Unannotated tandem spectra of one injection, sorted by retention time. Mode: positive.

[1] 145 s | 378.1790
strong (>30%): 232.1561 188.0727
medium (5-30%): 279.0995 132.0749 217.1018 228.1661 228.1577 132.0683 254.1169 214.1602 219.1196 156.0688 361.1861 214.1512 142.1215 167.0632 270.0737 85.0241 100.0428 282.9642 207.1176
weak (<5%): 186.1701 129.0574 189.0782 231.0627 263.0984 285.0421 217.1153

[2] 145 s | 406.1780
strong (>30%): 244.1561 214.1476 388.1968 157.0509
medium (5-30%): 226.1459 389.2082 178.1256 232.1541 389.1949 325.1150 163.0796 115.0423 257.0969 245.1498 97.0331 230.1232 242.1425 264.0970 72.0827 115.0344 158.0545 70.0687 195.0679 215.1580 139.0412 255.0909 346.2184 120.0805

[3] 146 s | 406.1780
strong (>30%): 244.1564 388.1960 214.1449 157.0516
medium (5-30%): 127.0446 324.1570 224.0489 226.1427 245.1597 232.1514 214.1569 389.2126 215.1469 226.1525 69.0339 107.0926 98.0953 115.0422 358.1321 144.0635 178.1197 85.0260 352.1804 276.1427 217.0201 141.0577 135.9944 248.1493

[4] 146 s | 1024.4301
strong (>30%): 1006.3862 783.1884 529.1369 953.8275 1007.3962 893.3017 206.1175 778.3337 937.1377
medium (5-30%): 214.1402 686.2946 634.2062 721.3134

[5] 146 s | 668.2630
strong (>30%): 668.2728 214.1434
medium (5-30%): 215.1502 346.1788 214.1576 178.1219 282.9974 478.2360 478.2142 479.2400 131.0334 370.1844 562.1154 229.1154
weak (<5%): 115.0385 179.0424 201.9995 196.1408 525.0712 262.1634 421.2183 175.0562 293.1596 129.0556 154.9912 255.0486 347.1942 73.0327

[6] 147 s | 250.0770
strong (>30%): 168.0277 168.0372
medium (5-30%): 122.0246 169.0402 150.0200
weak (<5%): 137.0749 122.0323 162.1303 169.0281 124.0446 148.0731 146.0909 205.0871

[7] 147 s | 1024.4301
strong (>30%): 1006.4060 1006.0750 960.5209 214.1516 548.2550 214.1420 417.1321 250.1073 407.1563 232.1514 934.2751 214.1303 756.5260 874.3658 890.6448 276.1436 893.3600 296.8653 655.2130
medium (5-30%): 850.5482 1007.8959

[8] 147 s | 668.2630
strong (>30%): 214.1434 255.0549 478.2324
medium (5-30%): 209.0602 214.1580 231.0803 185.0524 153.0544 378.0214 479.0452 594.1693 185.0354 299.1116 139.0408 282.1285 346.1873 401.9705 319.0465 370.1071 632.2819 652.3455 233.0699 115.0411 127.0379 255.0367 536.2309 571.1420 622.9091

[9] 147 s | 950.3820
strong (>30%): 950.3795
medium (5-30%): 932.3643 932.3332 933.3589
weak (<5%): 214.1512 911.5730 933.3849 232.1678 932.4203 635.0579 647.8870 709.1407 483.8313 789.7662 818.3164 279.1352 760.3309 645.0804 821.4065 214.1337 364.1761 734.4333 755.2000 857.2362 934.3334 227.0650 232.1556 581.1772

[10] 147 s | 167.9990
strong (>30%): 122.0236
medium (5-30%): 124.0425 153.0737 127.0616 141.0698 84.9701 78.0341 124.0507 83.0537 115.0602 107.0518 140.0802 140.0677 150.0584 95.0500 81.0681 80.0512
weak (<5%): 106.0261 123.0635 133.0812

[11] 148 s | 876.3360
strong (>30%): 876.3314
medium (5-30%): 858.3200 859.3387
weak (<5%): 232.1637 440.1862 255.0470 668.2714 676.2645 255.0568 645.1157 860.3862 502.3293 665.0536 173.1335 317.1280 630.2320 859.2983 494.1499 118.0857 287.0714 289.0965 359.1009 483.9146 516.7338 646.2492 740.6201 808.2672 825.2213

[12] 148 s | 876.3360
strong (>30%): 876.3392
medium (5-30%): 858.3187 859.3326 858.3402
weak (<5%): 232.1623 232.1508 214.1434 523.6024 103.0970 581.1624 191.0564 740.7679 832.5904 233.0694 814.1758 820.5881 323.1041 572.1987 693.2876 305.0823 367.3747 436.0476 178.1201 178.1310 522.1235 668.2850 796.2797 841.1544

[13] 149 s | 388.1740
strong (>30%): 214.1461
medium (5-30%): 217.1047 370.2454 310.1391 185.0539 370.2102 281.1607 353.1884 271.1185 235.0650 244.1475 371.1456 232.1531 227.1078 301.0241 305.9746 112.1181 222.0848 262.1402 157.0484 329.1024 200.1150 234.1797 182.0870 242.1407 239.1315 256.1479 316.1482

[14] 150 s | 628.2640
strong (>30%): 610.2731 232.1586
medium (5-30%): 214.1423 620.2324 611.2599 214.1504 232.1470 478.2430 478.2195 619.7215 611.2786 620.7435 496.2404 215.1415 575.2760 346.1873 364.2023 388.2008 618.7019 396.1535 617.4897 230.1467 336.1584 284.0649 439.1409 570.0264 610.4374 511.2938

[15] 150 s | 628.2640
strong (>30%): 610.2699 214.1455 611.2786
medium (5-30%): 610.2919 232.1538 478.2548 462.9953 245.0955 306.1517 215.1460 446.0541 244.1580 229.0781 115.0370 497.2504 232.1455 132.0654 214.1586 464.9758 383.0559 331.0549
weak (<5%): 293.0715 246.1379 480.1971 245.1677 619.6974 361.4050 370.1592

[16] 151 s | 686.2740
strong (>30%): 668.2796
medium (5-30%): 669.2924 214.1448 232.1545 669.2653 364.2004 496.2540
weak (<5%): 346.2042 214.1627 668.3268 478.2427 496.2412 417.1229 215.1461 231.0989

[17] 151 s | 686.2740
strong (>30%): 668.2712
medium (5-30%): 669.2792 214.1431 232.1602 233.1663 669.2988 214.1602
weak (<5%): 364.1909 346.1996 255.0626 273.0612 196.1470 201.0395 215.1503 255.0495 451.1451 196.1329 287.0740 603.2000 670.3179 188.0844 646.0714 181.0794 259.0963 570.2673 590.1824 670.2682 364.2145

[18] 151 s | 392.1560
strong (>30%): 188.1043 188.1140 189.1074
medium (5-30%): 230.1286 267.1112 213.1022 189.0638 374.1887 189.1158 166.0192 244.1270 228.1617 213.0943 249.1489 260.1504 204.0881 128.0278 248.1398 172.0294 199.1125 253.1109 290.1483 138.0510 146.0396 244.0438 99.1006 119.0502 146.0546

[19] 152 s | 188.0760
strong (>30%): 145.0652 131.0491 115.0551
medium (5-30%): 160.0799 146.0668 145.0743 117.0587 127.0571 132.0868 133.0681 160.0719 116.0588 144.0602 132.0502 143.0751 159.0734 131.0882 146.0770 107.0502 117.0670 146.0605 142.0653 170.1000 91.0524 79.0604 129.0661 172.0839 143.0505

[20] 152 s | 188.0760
strong (>30%): 145.0642
medium (5-30%): 115.0531 127.0535 131.0527 133.0673 160.0746 131.0452 146.0602 141.0722 132.0495 107.0542 115.0642 160.0843 144.0586 146.0690 94.0751 105.0752 186.0905 173.0853 143.0749 116.0564 117.0694 132.0788 105.0697
weak (<5%): 118.0641 107.0453 131.0885 151.0610

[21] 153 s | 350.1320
strong (>30%): 188.1054 188.1177
medium (5-30%): 189.1108 200.1115 284.0754 248.0447 342.3856 137.0662 159.0053 260.1352 212.0375
weak (<5%): 207.1038 107.0447 207.1179 216.1408 224.0387 86.0968 158.9936 217.1020 254.0854 333.1535 148.0706 188.8752 207.0286 296.1466 123.0423 217.1303 332.1537

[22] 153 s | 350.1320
strong (>30%): 188.1101
medium (5-30%): 189.1053 122.0975 230.1097 288.1744 183.1025 332.1490 332.1975 218.1172 152.1129 157.0741 206.1227 240.1322
weak (<5%): 266.1454 191.9593 224.1425 277.2282 126.0609 159.0834 121.0915 230.1264 245.1127 253.1373 306.1795 247.0626 333.1418 112.0939 140.1225

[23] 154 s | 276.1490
strong (>30%): 258.1707 96.0458 226.1479
medium (5-30%): 226.1369 144.0656 127.0383 99.0492 144.0734 117.0642 200.1320 112.1106 158.0835 134.1017 140.0131 81.0774 112.1183 117.0524 97.0260 188.9848 149.9243 162.0682 99.0434 168.1458 113.0630 167.0333 177.0684 190.1182 83.0904

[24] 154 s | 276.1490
strong (>30%): 258.1707 226.1435 96.0440
medium (5-30%): 144.0649 259.1759 178.1204 97.0297 126.0563 112.1132 144.0818 113.0624 178.1307 99.1073 258.1410 80.0539 98.0582 247.0970 109.0320 116.0699 227.1612 119.0502 99.0493 127.0414 85.0370 98.9791 83.0313 128.0441 149.0306

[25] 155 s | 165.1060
strong (>30%): 91.0589 124.1025 109.0821 91.0509 65.0396 79.0624 80.0498 119.0478 92.0487 124.0964 149.1098 94.0637
medium (5-30%): 77.0359 139.0640 83.0572 108.0755 124.1154 123.0985 84.0862 95.0635 125.0006 96.0800 95.0267 83.9306 92.0599 149.0721 84.9605 122.0796

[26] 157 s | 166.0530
strong (>30%): 84.9625 84.9564
medium (5-30%): 120.0864 124.0372 70.9860 95.0632 139.0451 140.0488 121.0767 108.0649 65.0406 121.0842 164.0650 84.0071 93.0733 120.0569 121.0634 164.1235
weak (<5%): 114.9990 78.0436 83.0472 115.0502 123.0302 123.0756 126.9645 150.1124

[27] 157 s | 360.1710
strong (>30%): 228.1627
medium (5-30%): 210.1491 115.0882 224.1491 218.0897 344.1718 203.1138 135.0922 99.0437 227.1225 229.1709 240.1393 202.0671 301.1280 229.1589 186.0495 186.9915 199.0535 170.0799 187.0662 202.1025 223.1984 216.0942 226.0700 262.0965 283.0958 206.1315
weak (<5%): 121.0409

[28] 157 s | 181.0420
strong (>30%): 124.0519
medium (5-30%): 137.0466 109.0815 125.0560 81.0445 67.0299
weak (<5%): 122.1040 96.0614 137.0312 138.1100 98.1003 100.9384 146.0509 136.1169 135.0965 136.0741 55.0556 82.0724 123.0695 98.9347 110.0337 163.0009 164.0317 165.0676 93.0569 122.0828 134.0810 150.1281

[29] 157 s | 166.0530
strong (>30%): 84.9594
medium (5-30%): 84.9651 124.0381 139.0542 121.0675 120.0906 91.0538 96.0455 79.0588 124.0983
weak (<5%): 124.0443 93.0668 81.0366 92.0435 148.1104 77.0386 115.0095 127.0494 149.1001 92.0579 103.0515 120.0812 133.0481

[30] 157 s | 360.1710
strong (>30%): 228.1606 210.1450
medium (5-30%): 210.1539 114.0519 144.0471 194.0910 299.1211 158.0943 114.0620 96.0465 176.1179 130.0510 259.1297 127.0600 134.1056 254.1286 97.0260 199.0753 221.0700 298.1101 198.0600 176.0334 226.0775 298.1451 112.1174 175.1083 228.1365 206.1286

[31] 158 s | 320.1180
strong (>30%): 188.1114 302.1393
medium (5-30%): 160.0459 221.1282 101.0359 260.1448 265.1440 137.0790 112.9985 243.0031 239.0918 286.1937 189.1111 107.0459 229.1091 273.0715 260.0007 276.2006 107.0643 175.0821 91.0504 211.1148 284.1646 110.9762 113.1159 121.0258 162.0917 81.0699

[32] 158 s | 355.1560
strong (>30%): 256.0856 244.0791
medium (5-30%): 210.1449 189.1119 198.0729 301.1203 183.0864 136.9935 155.0948 199.1116 293.1127 304.1337 112.1182 128.0622 152.0865 164.8795 150.0605 276.0608 96.0843 228.0534 220.0394 109.0370 215.1129 250.0633 58.0682 155.0861 239.9996 86.0708

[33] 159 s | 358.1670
strong (>30%): 298.1201
medium (5-30%): 298.1356 184.1044 109.0323 213.0875 179.1203 194.0896 130.9735 154.0247 257.1240 272.0597 170.0789 113.0514 128.0366 153.1088 156.9753 172.0789 188.1133 342.1397 105.0312 119.0869 135.0285 223.9536 269.1534 323.2596 112.0426 87.0605 149.0594

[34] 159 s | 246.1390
strong (>30%): 228.1595
medium (5-30%): 99.0441 146.0813 128.0707 229.1634 72.0451
weak (<5%): 83.0858 210.1488

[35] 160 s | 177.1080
strong (>30%): 149.1096 159.0921 122.1057 131.0714 149.1198 71.9377 117.0615 150.0947 91.0545 160.1177 107.0494 117.0704 103.0581 78.0415
medium (5-30%): 95.0685 122.0984 133.0450 160.0583 108.0473 115.0526 131.0851 150.1106 78.0462 77.0386 89.0418 151.0486 132.0831 93.0381

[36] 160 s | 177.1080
strong (>30%): 149.1144 135.0898 77.0419 135.0997 133.0183 120.0806 136.0960
medium (5-30%): 78.0392 81.0457 163.1081 132.0486 98.0012 135.0564 69.0699 91.0608 147.0997 72.9291 114.9670 117.0579 102.0366 162.0927 116.0457 118.0400 132.0407 82.0471 121.0787 144.0779 152.0572

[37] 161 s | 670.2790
strong (>30%): 652.2845 214.1507 232.1537
medium (5-30%): 364.2000 198.0440 214.1592 653.2867 330.0808 406.1964 175.0583 233.1545 115.0430 285.1219 422.7535 633.2639 271.0229 652.2271 449.0702 405.0033 311.0523 440.9258 446.0617 555.2396 97.0353 213.0316 392.1855 520.2408 586.0952

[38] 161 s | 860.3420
strong (>30%): 860.3415 842.3295
medium (5-30%): 843.3292 842.3009 555.3226 578.2543 214.1507
weak (<5%): 358.2128 445.0368 728.2968 421.9590 548.1339 791.5170 567.1527 624.7533 842.1439 844.3521 232.1566 519.1186 764.1417 764.2026 133.0546 546.1406 232.1440 394.9299 721.7408 802.1232 707.9330

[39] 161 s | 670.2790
strong (>30%): 652.2798 214.1444 232.1546
medium (5-30%): 670.2773 653.2772 653.3040 388.2133 626.0909 214.1589 97.0285 564.0770 186.0866 491.1566 327.0986 195.0425 467.7249 626.1182 540.2526 626.2592 233.1622 338.0203 473.1683 211.0559 365.1796 566.0993
weak (<5%): 157.0450 258.1050 394.1293

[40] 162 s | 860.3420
strong (>30%): 860.3387 842.3282
medium (5-30%): 842.2900 406.2143 589.0400 129.0573 843.2732
weak (<5%): 346.1936 368.0356 347.0681 625.0895 825.4084 648.2141 796.9334 229.0810 597.2558 611.1497 710.2693 246.0570 312.0681 569.1581 843.3255 496.2513 541.1321 571.1309 653.0781 232.1576 578.2509

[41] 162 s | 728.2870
strong (>30%): 710.3016 232.1549 710.2794 711.2889 538.2493 578.1409 228.1726 357.0248
medium (5-30%): 576.2585 230.1471 594.7220 365.1178 416.9523 521.3964 296.1112 326.1478 627.9377 97.0303 255.0524 651.0168 115.0363 406.1889 702.6723 596.2573 410.0440 544.0776 685.2656 214.1452

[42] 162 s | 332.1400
strong (>30%): 188.1093
medium (5-30%): 102.0607 186.1444 218.0956 199.0575 208.0537 200.0827 223.0682 218.1095 231.2348 139.0724 110.0720 156.0919 172.1195 112.1182 114.0572 142.0679 314.1517
weak (<5%): 203.0546 290.1698 294.1905 193.0293 259.1101 271.1263 269.0972 144.0692 173.0916 211.0995

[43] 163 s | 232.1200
strong (>30%): 99.0082
medium (5-30%): 127.0766 105.0731 214.1434 150.0531 214.1546 215.1249 53.0050 160.0814 128.0655 115.0593 134.9669 132.0679 80.0504 80.9999 109.0819 218.1054 160.1138 173.1044 127.0855 149.0745 112.1140 199.0699 127.0692 108.0543 114.0505 152.0846 188.1393

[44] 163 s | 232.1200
strong (>30%): 99.0085 127.0731 127.0803
medium (5-30%): 132.0647 83.0846 85.0367 159.0960 114.0586 131.0883 134.0629 115.0558 175.0696 131.0737 100.9958 215.1828 173.1096 215.1026 218.0802 204.0817 96.0463 214.1967 122.0218 136.1028 139.9651 111.1001 119.0581 146.0641 170.0614

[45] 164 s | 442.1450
strong (>30%): 288.1447 424.1585
medium (5-30%): 424.1724 137.0238 144.1025 425.1644 84.0818 270.1323 289.1566 142.0939 380.1548 246.1339 289.1426 254.0874 129.1067
weak (<5%): 252.1429 277.0976 353.2112 249.1623 145.0600 277.1111 135.0759 112.0785 181.0674 184.8254 407.2063 85.0866 185.0385

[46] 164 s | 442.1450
strong (>30%): 288.1423 424.1541 424.1714 288.1551 425.1659 144.1015 84.0808
medium (5-30%): 137.0228 270.1275 186.0815 300.1690 270.1374 289.1457 118.0524 419.3156 383.1111 103.0137 281.1601 300.6873 335.2059 145.1175 206.1239 295.1348 353.2108 124.0787
weak (<5%): 229.1222 404.0594 406.9281

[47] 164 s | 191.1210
strong (>30%): 109.0764
medium (5-30%): 134.0976 130.0659 55.0555 110.0829 145.0466 121.0910 163.1436 174.0334 109.0897 164.0409 122.1017 91.0569 141.0802 146.0846 147.1044 117.0712 95.0731 134.1065 123.0884 145.0902 133.0834 68.0454 92.0505 146.1068 148.0601 77.0404 79.0534

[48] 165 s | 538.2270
strong (>30%): 520.2397 214.1434
medium (5-30%): 157.0491 232.1597 214.1528 232.1485 115.0425 521.2447 196.1359 132.0688 283.1722 97.0352 246.1037 97.0268 422.1882 422.0598
weak (<5%): 176.0775 406.1937 175.0580 215.1481 112.1173 249.1256 346.1754 364.1961 116.0418 281.1484 311.3448 266.1058

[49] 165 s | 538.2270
strong (>30%): 214.1447 520.2386
medium (5-30%): 232.1564 521.2389 538.2314 157.0536 215.1512 157.0439 175.0573 388.1929
weak (<5%): 115.0416 167.0088 211.0083 196.1361 97.0269 346.1921 387.1199 521.2854 132.0656 409.1455 289.0605 347.2092 375.2230 376.1462 522.2454 375.1987 166.1346 275.0227

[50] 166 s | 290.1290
strong (>30%): 111.0454 172.0588 272.1516 128.0711 254.1390 96.0459
medium (5-30%): 218.1258 128.0796 255.1447 190.0667 112.0480 204.1264 272.1230 126.0507 119.0514 135.0459 210.1529
weak (<5%): 209.0991 173.0746 171.0561 150.0524 154.0407 155.0665 69.0379 81.0717 109.0343 84.0419 108.0581

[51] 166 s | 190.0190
strong (>30%): 144.0452 144.0531
medium (5-30%): 116.0478 148.0779 89.0433 89.0382 109.0807
weak (<5%): 109.0857 134.0696 101.0473 145.0470 155.0423 109.0732 132.0842 173.0383 173.1150 123.1040 134.0571 145.0572 94.0666 103.0541 81.0726 172.1172 75.0279 98.0884 120.0774 156.0887 119.0673

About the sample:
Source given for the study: cover crops
Preparation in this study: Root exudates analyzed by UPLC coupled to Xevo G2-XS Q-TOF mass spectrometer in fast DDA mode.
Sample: material: root exudate
Project: CoverCrop RootExudates LCMS/MS DDA
